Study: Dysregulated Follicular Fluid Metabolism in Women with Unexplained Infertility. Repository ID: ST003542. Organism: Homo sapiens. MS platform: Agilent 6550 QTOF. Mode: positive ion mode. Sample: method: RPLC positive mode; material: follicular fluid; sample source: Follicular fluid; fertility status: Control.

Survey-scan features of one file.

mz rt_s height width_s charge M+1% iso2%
803.6541 649 5.4e3 16 1 58 -
786.5010 649 4.2e3 12 - - -
124.9991 649 4.2e3 18 - - -
866.5824 649 2.9e3 12 - - -
803.5356 649 1.9e3 12 - - -
850.5854 649 1.6e3 16 - - -
743.5399 651 1.2e4 12 - - -
722.5232 651 1.1e4 16 - - -
700.5250 651 1.1e4 13 - - -
599.4979 651 9.8e3 20 1 39 -
623.4982 651 8.5e3 12 1 44 -
826.5887 651 7.0e3 20 1 49 -
607.3866 651 6.6e3 16 1 51 -
442.3498 651 5.7e3 16 1 29 -
610.6186 651 3.9e3 13 - - -
829.6718 651 3.9e3 16 1 63 21
779.5928 651 3.5e3 12 - - -
583.5032 651 3.2e3 16 1 51 -
371.2619 651 3.1e3 12 - - -
827.6548 651 2.3e3 19 - - -
607.5008 651 2.1e3 16 - - -
410.4687 651 2.1e3 13 - - -
379.2962 651 1.3e3 13 - - -
718.5348 654 9.7e3 16 - - -
575.4977 654 7.3e3 16 - - -
828.5472 654 5.9e3 26 - - -
625.5131 654 4.7e3 16 1 43 -
601.5131 654 4.5e3 19 1 47 -
694.4910 654 3.8e3 13 - - -
585.5177 654 3.3e3 13 - - -
609.5184 654 2.8e3 13 - - -
738.5344 654 2.8e3 14 - - -
855.5651 654 2.5e3 14 - - -
337.2718 654 1.3e3 14 - - -
638.5662 654 1.3e3 16 - - -
617.5065 654 1.3e3 14 - - -
494.5244 658 3.2e3 14 - - -
611.5334 658 2.7e3 16 1 48 -
508.5403 662 8.6e3 18 1 35 -
627.5289 662 8.0e3 25 1 43 15
603.5289 662 4.1e3 24 1 48 -
577.5124 662 3.0e3 26 1 48 -
792.6607 662 2.7e3 18 1 45 -
299.2345 662 2.3e3 29 - - -
407.3821 662 1.7e3 18 - - -
339.2860 662 1.3e3 24 - - -
630.6124 662 1.2e3 17 - - -
613.5476 662 9.4e2 18 - - -
281.2244 662 8.1e2 24 - - -
438.4995 665 2.7e3 21 1 33 -
887.5568 665 1.6e3 24 1 49 -
631.6110 665 8.7e2 22 1 51 -
466.5307 672 1.2e4 17 1 39 -
536.5716 672 2.7e3 20 1 40 -
463.4443 675 9.2e3 20 1 33 -
816.5830 675 1.6e3 23 - - -
869.8108 675 1.1e3 14 - - -
476.4773 675 4.3e2 14 - - -
819.6039 680 3.0e3 49 - - -
508.5774 680 2.1e3 15 - - -
773.5845 682 8.5e3 37 - - -
793.5869 682 5.8e3 29 - - -
897.8426 686 7.2e2 14 1 75 -
536.6074 690 6.9e2 19 - - -
505.5122 690 5.7e2 19 - - -
818.5995 694 5.9e3 49 - - -
756.5823 694 1.2e3 18 - - -
537.6094 694 4.0e2 17 - - -
779.5972 699 7.6e2 22 - - -
860.6092 701 5.6e3 32 1 52 -
550.6231 701 3.2e3 25 1 44 -
532.5401 701 2.4e3 31 - - -
844.6147 701 1.5e3 18 1 67 -
859.5951 701 9.8e2 50 - - -
745.6062 705 1.0e4 35 - - -
862.6249 705 9.5e3 23 1 51 -
775.6007 705 9.1e3 23 1 55 22
720.5835 705 8.0e3 27 1 45 14
846.6304 705 8.0e3 21 1 48 -
888.6399 705 2.8e3 27 1 62 -
781.6118 705 2.6e3 90 - - -
714.6123 705 2.3e3 22 - - -
669.5542 708 7.2e3 25 1 57 -
872.6459 708 6.8e3 25 1 53 -
716.6277 708 5.9e3 18 - - -
894.7452 708 4.8e3 16 1 67 -
894.8539 708 4.3e3 16 1 58 -
912.8646 708 4.1e3 16 1 66 -
630.6128 708 4.0e3 16 1 56 -
910.8509 708 4.0e3 16 1 55 -
820.7322 708 3.7e3 13 1 51 -
893.8343 708 3.5e3 38 - - -
844.7299 708 2.9e3 16 1 58 -
719.5718 708 2.7e3 30 - - -
890.6561 708 2.3e3 31 1 66 -
856.6346 708 2.0e3 16 1 62 -
693.5520 708 1.9e3 13 - - -
524.5728 708 1.7e3 16 - - -
886.8476 708 1.7e3 13 - - -
868.8396 708 1.6e3 13 - - -
